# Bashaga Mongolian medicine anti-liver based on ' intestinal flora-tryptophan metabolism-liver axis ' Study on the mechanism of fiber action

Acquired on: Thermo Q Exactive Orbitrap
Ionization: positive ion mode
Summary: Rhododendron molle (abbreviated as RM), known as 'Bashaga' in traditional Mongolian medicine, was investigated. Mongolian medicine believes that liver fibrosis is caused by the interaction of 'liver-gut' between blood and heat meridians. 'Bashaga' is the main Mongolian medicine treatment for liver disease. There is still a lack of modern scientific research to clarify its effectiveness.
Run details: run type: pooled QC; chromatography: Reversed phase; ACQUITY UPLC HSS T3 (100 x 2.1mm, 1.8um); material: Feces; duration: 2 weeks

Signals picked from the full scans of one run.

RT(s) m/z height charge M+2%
393 586.359 2.6e5 - -
393 496.197 2.6e5 - -
393 447.311 2.2e5 - -
393 632.362 1.8e5 - -
395 445.368 1.5e6 - -
395 277.180 5.4e5 - -
395 444.369 4.2e5 - -
395 233.190 4.1e5 - -
395 309.243 2.6e5 - -
395 285.243 2.0e5 - -
395 674.468 2.0e5 - -
395 355.285 1.7e5 - -
397 393.261 2.5e6 1 -
397 325.238 1.6e6 - -
397 260.074 1.6e6 - -
397 300.326 1.4e6 - -
397 261.222 5.5e5 - -
397 427.208 4.8e5 - -
397 551.360 4.4e5 - -
397 307.227 4.0e5 - -
397 335.258 3.4e5 - -
397 132.035 2.0e5 - -
399 337.237 9.7e5 - -
399 455.316 9.1e5 1 -
399 400.342 7.9e5 - -
401 544.341 1.5e6 1 -
401 482.325 1.2e6 - -
401 415.189 9.5e5 - -
401 421.347 8.9e5 - -
401 110.522 3.4e5 - -
401 427.285 2.9e5 - -
401 606.405 2.8e5 - -
403 459.347 1.8e6 1 -
403 170.097 1.5e6 - -
403 330.337 1.4e6 - -
403 316.321 1.4e6 - -
403 395.331 8.4e5 - -
403 431.316 7.8e5 - -
403 331.207 5.1e5 - -
403 656.349 4.5e5 - -
